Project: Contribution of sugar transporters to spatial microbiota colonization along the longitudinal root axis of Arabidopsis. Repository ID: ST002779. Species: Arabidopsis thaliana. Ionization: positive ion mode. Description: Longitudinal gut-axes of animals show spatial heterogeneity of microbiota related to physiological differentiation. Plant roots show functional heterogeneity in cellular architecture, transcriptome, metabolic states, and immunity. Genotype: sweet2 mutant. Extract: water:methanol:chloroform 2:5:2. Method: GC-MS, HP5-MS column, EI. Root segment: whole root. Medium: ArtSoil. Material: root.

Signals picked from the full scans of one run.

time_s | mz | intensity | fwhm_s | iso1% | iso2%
1198 | 437.2 | 5.9e5 | 2 | 38 | 21
1198 | 451.3 | 2.5e5 | 2 | 41 | 21
1198 | 221.1 | 1.3e5 | 2 | 21 | 13
1198 | 355.1 | 1.3e5 | 2 | 35 | 24
1198 | 281.1 | 7.8e4 | 2 | 29 | 18
1198 | 207.0 | 6.4e4 | 2 | 20 | 13
1198 | 321.2 | 3.8e4 | 2 | 27 | 10
1198 | 295.1 | 3.6e4 | 2 | 33 | 19
1198 | 431.1 | 2.9e4 | 2 | 32 | 21
1198 | 450.2 | 2.8e4 | 2 | - | -
1198 | 341.0 | 2.5e4 | 2 | 34 | -
1198 | 429.1 | 9.3e4 | 2 | 44 | -
1207 | 239.2 | 2.5e4 | 2 | 19 | 4
1235 | 185.1 | 5.4e4 | 2 | 11 | 2
1235 | 361.2 | 2.5e4 | 2 | 34 | 18
1240 | 204.1 | 4.3e4 | 2 | 24 | 9
1240 | 361.2 | 3.4e4 | 2 | 32 | 17
1240 | 217.1 | 2.4e4 | 2 | - | -
1244 | 355.1 | 9.5e4 | 2 | 35 | 25
1244 | 221.1 | 9.1e4 | 2 | 23 | 14
1244 | 147.1 | 8.9e4 | 2 | 16 | 9
1244 | 429.1 | 7.7e4 | 2 | 44 | -
1244 | 281.0 | 7.6e4 | 2 | 29 | 20
1244 | 73.1 | 6.8e4 | 2 | 10 | -
1244 | 295.1 | 3.1e4 | 2 | 29 | 21
1244 | 503.2 | 3.1e4 | 2 | 47 | -
1244 | 341.0 | 2.6e4 | 2 | 29 | 22
1245 | 431.1 | 2.3e4 | 2 | 31 | 15
1267 | 267.2 | 2.6e4 | 1 | 21 | -
1272 | 267.2 | 3.0e4 | 3 | 19 | -
1284 | 204.1 | 5.9e4 | 2 | 24 | 10
1284 | 239.1 | 2.9e4 | 2 | 15 | 6
1284 | 217.1 | 2.9e4 | 2 | - | -
1288 | 221.1 | 8.2e4 | 2 | 24 | 15
1288 | 147.0 | 7.7e4 | 3 | 16 | -
1288 | 73.0 | 6.2e4 | 2 | - | -
1288 | 355.1 | 8.9e4 | 2 | 35 | 23
1288 | 281.0 | 7.2e4 | 2 | 30 | 17
1288 | 429.1 | 5.9e4 | 2 | 43 | -
1288 | 295.1 | 2.9e4 | 2 | 30 | 23
1288 | 503.2 | 2.4e4 | 2 | 53 | -
1297 | 204.1 | 6.3e4 | 2 | 22 | 10
1298 | 217.1 | 4.1e4 | 3 | - | -
1298 | 191.1 | 3.5e4 | 2 | 20 | -
1317 | 73.1 | 1.3e5 | 2 | 9 | -
1317 | 217.1 | 9.4e4 | 2 | 27 | 15
1317 | 169.0 | 3.5e4 | 1 | 16 | 10
1317 | 129.0 | 3.4e4 | 2 | 15 | -
1317 | 243.1 | 3.1e4 | 1 | 24 | 29
1317 | 103.0 | 2.9e4 | 2 | 11 | 11
1317 | 324.1 | 1.2e5 | 1 | 29 | 11
1317 | 361.2 | 1.2e5 | 1 | 31 | 17
1317 | 271.1 | 3.5e4 | 1 | 26 | 14
1317 | 450.2 | 2.6e4 | 2 | 42 | 26
1320 | 204.1 | 2.6e5 | 2 | 21 | 9
1320 | 191.1 | 5.3e4 | 2 | 17 | -
1329 | 147.1 | 8.1e4 | 3 | 16 | -
1329 | 73.1 | 7.2e4 | 4 | - | -
1329 | 355.1 | 9.0e4 | 2 | 36 | 21
1329 | 221.1 | 8.1e4 | 2 | 24 | 15
1329 | 281.0 | 6.7e4 | 2 | 31 | 19
1329 | 429.1 | 6.1e4 | 2 | 40 | 28
1329 | 295.1 | 3.0e4 | 2 | 32 | 20
1331 | 361.2 | 4.9e4 | 2 | 32 | 15
1331 | 217.1 | 3.2e4 | 4 | - | -
1373 | 281.0 | 4.7e4 | 3 | 31 | 18
1373 | 355.1 | 4.5e4 | 2 | 34 | 28
1373 | 221.1 | 4.8e4 | 2 | 25 | 14
1373 | 429.1 | 3.3e4 | 2 | 40 | 29
1383 | 297.1 | 2.8e4 | 2 | 26 | 17
1399 | 129.1 | 2.7e4 | 2 | - | -
1399 | 343.3 | 2.6e4 | 2 | 24 | 7
1399 | 382.4 | 2.3e4 | 2 | 34 | 8
1411 | 83.1 | 3.9e4 | 2 | 11 | -
1411 | 129.1 | 3.1e4 | 2 | - | -
1411 | 255.2 | 2.9e4 | 2 | 22 | 19
1411 | 394.4 | 2.5e4 | 2 | 30 | 8
1422 | 221.1 | 3.3e4 | 3 | 25 | 15
1422 | 355.1 | 3.1e4 | 3 | 37 | 26
1435 | 95.1 | 5.8e4 | 2 | - | -
1435 | 119.1 | 5.1e4 | 2 | - | -
1435 | 161.1 | 4.4e4 | 2 | - | -
1435 | 109.1 | 3.9e4 | 2 | - | -
1435 | 135.1 | 3.6e4 | 2 | - | -
1435 | 71.1 | 2.6e4 | 2 | 11 | -
1435 | 79.1 | 2.6e4 | 3 | - | -
1435 | 396.4 | 2.0e5 | 2 | 33 | 6
1435 | 357.4 | 2.0e5 | 2 | 27 | 4
1435 | 129.1 | 1.8e5 | 2 | 18 | 20
1435 | 381.4 | 8.5e4 | 2 | 30 | 7
1435 | 486.5 | 8.2e4 | 2 | 40 | 13
1435 | 121.1 | 6.3e4 | 2 | 17 | -
1435 | 73.1 | 6.2e4 | 3 | - | -
1435 | 145.1 | 6.0e4 | 2 | - | -
1435 | 255.2 | 5.6e4 | 2 | 23 | 9
1435 | 75.0 | 5.1e4 | 3 | - | -
1435 | 356.3 | 5.1e4 | 2 | - | -
1435 | 107.1 | 5.0e4 | 2 | - | -
1435 | 133.1 | 4.5e4 | 2 | - | -
1435 | 159.1 | 4.4e4 | 2 | - | -
1435 | 81.1 | 4.3e4 | 2 | 12 | -
1435 | 105.1 | 3.9e4 | 2 | - | -
1435 | 275.3 | 3.8e4 | 2 | 26 | 4
1435 | 217.1 | 3.5e4 | 3 | 22 | 19
1435 | 163.1 | 3.5e4 | 2 | 19 | 23
1435 | 160.1 | 3.4e4 | 2 | - | -
1435 | 143.1 | 3.3e4 | 2 | - | -
1435 | 120.1 | 3.0e4 | 2 | - | -
1435 | 213.2 | 3.0e4 | 2 | - | -
1435 | 93.1 | 2.9e4 | 2 | - | -
1435 | 149.1 | 2.8e4 | 2 | 18 | -
1435 | 69.1 | 2.8e4 | 2 | 12 | -
1435 | 85.1 | 2.7e4 | 2 | 9 | 6
1435 | 173.1 | 2.6e4 | 2 | - | -
1435 | 91.1 | 2.6e4 | 2 | - | -
1435 | 471.4 | 2.5e4 | 2 | 41 | 13
1435 | 111.1 | 2.3e4 | 2 | 11 | 24
1435 | 123.1 | 2.2e4 | 2 | 18 | -
1435 | 203.1 | 2.2e4 | 2 | - | -
1481 | 221.1 | 2.3e4 | 3 | 26 | 18
